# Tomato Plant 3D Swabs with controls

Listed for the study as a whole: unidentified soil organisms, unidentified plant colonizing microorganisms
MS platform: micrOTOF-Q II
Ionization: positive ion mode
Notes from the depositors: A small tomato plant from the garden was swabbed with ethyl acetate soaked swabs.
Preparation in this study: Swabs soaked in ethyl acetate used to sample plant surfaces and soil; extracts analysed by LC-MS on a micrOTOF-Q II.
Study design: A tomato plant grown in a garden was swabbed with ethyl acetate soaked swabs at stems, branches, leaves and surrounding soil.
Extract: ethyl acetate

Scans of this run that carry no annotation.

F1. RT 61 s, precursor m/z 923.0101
321.926	30
341.936	9
431.945	9
433.943	13
451.954	9
453.944	18
545.951	14
565.961	33
566.957	11
677.974	69
678.972	14
789.988	72
790.993	16
923.008	100

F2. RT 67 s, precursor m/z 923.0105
319.934	13
321.925	31
341.936	12
433.934	18
453.945	15
543.951	13
545.956	14
565.960	41
657.970	14
677.973	75
678.965	14
789.985	89
790.982	16
923.007	100

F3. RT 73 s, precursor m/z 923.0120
250.916	11
319.931	15
321.930	22
341.933	12
433.942	14
453.952	14
545.953	22
565.958	33
657.967	15
677.977	75
678.971	15
789.988	87
790.991	13
923.008	100

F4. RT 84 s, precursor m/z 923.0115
250.908	11
321.931	20
431.941	13
433.945	16
453.947	19
543.956	12
545.953	13
565.961	36
657.965	12
677.979	67
678.970	11
789.987	81
790.990	16
923.013	100

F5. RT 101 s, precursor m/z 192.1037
134.055	5
149.082	11
150.092	17
174.969	4
181.074	5
192.106	100

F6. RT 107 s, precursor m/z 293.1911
123.117	22
145.051	37
147.059	7
188.968	7
193.139	34
202.107	100
203.117	10
223.128	7
228.117	11

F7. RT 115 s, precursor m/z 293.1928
143.093	44
145.050	31
156.103	17
176.095	10
184.134	11
202.110	100
203.107	18
216.124	55
227.147	12
245.150	39
246.166	9
250.154	12
284.186	16
285.173	9

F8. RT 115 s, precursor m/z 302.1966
123.120	20
124.126	7
144.101	5
145.049	19
159.065	27
162.083	5
173.130	5
193.142	19
202.108	100
203.109	13
216.123	53
217.128	5
298.201	12
302.197	7

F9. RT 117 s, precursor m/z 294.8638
123.117	27
143.094	22
145.050	57
159.066	22
162.076	8
184.136	10
193.140	31
202.110	100
203.115	8
216.123	41
227.144	12
228.119	7
245.150	9
284.182	17

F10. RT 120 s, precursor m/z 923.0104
321.931	20
433.937	20
453.947	15
545.954	11
563.962	11
565.959	38
655.970	10
657.969	14
675.981	10
677.972	68
678.972	11
789.987	100
790.989	11
923.008	89

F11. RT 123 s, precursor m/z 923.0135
250.913	9
321.930	22
341.934	15
433.938	10
453.958	14
545.955	12
565.957	35
566.955	11
657.970	13
677.975	68
678.969	12
789.990	85
790.985	10
923.013	100

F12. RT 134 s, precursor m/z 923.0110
319.933	11
321.928	27
341.935	11
433.940	8
453.945	24
543.955	8
545.958	10
565.958	40
655.968	8
657.965	17
677.975	54
789.988	81
790.986	17
923.009	100

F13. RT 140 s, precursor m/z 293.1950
157.051	8
189.078	8
193.122	10
194.087	36
202.132	21
212.098	48
220.133	12
230.107	100
231.111	7
239.112	9
248.118	91
249.124	8
252.110	7
257.118	22

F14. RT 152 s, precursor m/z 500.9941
228.113	2
261.112	100
262.118	11
263.124	2
265.119	1
285.204	2
399.401	2
401.106	1
406.741	1
424.242	1
440.245	2
470.322	1
486.256	2
499.293	8

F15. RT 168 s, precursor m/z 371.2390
139.077	5
158.931	5
202.119	4
205.129	5
263.214	3
300.904	5
315.111	6
329.193	13
345.214	4
369.231	5
371.242	100

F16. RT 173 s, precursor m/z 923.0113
250.911	14
321.929	33
341.937	12
433.941	17
453.948	20
543.956	16
545.953	14
565.965	49
657.969	20
677.976	59
678.976	14
789.988	88
790.989	13
923.011	100

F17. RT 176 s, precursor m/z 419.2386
154.844	6
244.155	12
300.205	4
301.108	3
302.865	5
305.169	4
311.074	6
316.857	5
332.198	5
342.264	10
377.119	6
416.264	3
419.241	100

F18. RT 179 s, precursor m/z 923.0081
299.926	10
319.933	17
321.933	29
342.916	12
433.936	17
453.948	16
545.951	16
565.961	31
566.959	12
677.978	54
678.972	11
789.990	75
790.993	16
923.014	100

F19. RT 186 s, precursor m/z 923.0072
319.939	13
321.928	24
341.937	13
342.917	15
433.940	22
453.947	23
545.956	12
565.958	44
657.971	21
677.980	76
678.979	16
789.986	100
791.000	17
923.009	93

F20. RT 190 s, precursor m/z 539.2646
245.123	8
279.095	15
297.104	19
317.145	49
318.149	8
335.152	100
336.155	21
337.107	28
353.164	57
354.166	9
424.971	5
479.257	5
503.303	6
537.340	14

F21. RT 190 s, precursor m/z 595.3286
261.083	6
279.092	10
297.108	5
317.145	38
318.142	11
335.154	100
336.159	18
353.165	56
354.167	10
539.260	6
575.195	46
576.202	22
577.197	5
595.329	9

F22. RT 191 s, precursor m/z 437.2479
185.080	3
261.085	3
279.088	9
297.100	5
317.144	37
318.147	7
335.154	100
336.158	20
337.159	3
338.149	2
353.165	61
354.166	11
377.196	2
435.283	3

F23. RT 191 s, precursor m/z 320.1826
136.109	5
164.108	5
245.123	15
255.104	6
261.080	19
273.149	6
279.089	27
280.099	8
291.155	4
297.100	17
299.150	5
317.141	100
318.148	12
320.184	40

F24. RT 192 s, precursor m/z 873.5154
317.145	48
318.145	9
335.153	100
336.158	20
337.147	4
353.163	64
354.166	19
355.163	4
371.172	4
539.270	15
540.266	5
595.327	51
596.332	17
597.336	5

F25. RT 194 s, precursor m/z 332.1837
121.100	12
123.115	7
125.066	6
148.111	24
149.099	12
167.104	5
176.106	22
194.117	13
212.140	10
272.172	11
311.287	12
312.194	6
312.311	8
332.183	100

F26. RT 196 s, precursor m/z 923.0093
319.937	13
321.931	27
433.940	12
453.947	18
454.947	18
545.953	10
563.967	16
565.961	51
675.998	10
677.976	80
678.973	15
789.991	100
790.993	22
923.013	90

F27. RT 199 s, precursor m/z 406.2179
209.121	9
250.145	21
278.162	11
284.260	13
296.148	100
403.255	14
404.215	17
404.344	13

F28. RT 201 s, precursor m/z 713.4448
150.129	7
321.177	3
357.140	7
358.153	5
361.236	6
362.230	4
365.123	4
371.162	12
372.153	4
376.247	8
379.215	4
482.654	5
551.288	4
713.445	100

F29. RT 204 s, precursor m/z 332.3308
256.160	4
258.150	3
270.185	4
271.186	7
286.216	34
287.219	8
296.061	5
298.184	3
300.180	3
314.211	100
315.210	16
316.219	5
330.315	8
332.327	7

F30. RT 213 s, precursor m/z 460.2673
194.128	23
219.177	40
293.140	22
312.181	100
314.178	18
318.162	23
325.170	30
348.146	27
349.166	44
367.182	21
419.254	24
458.292	27
458.425	19
460.270	95
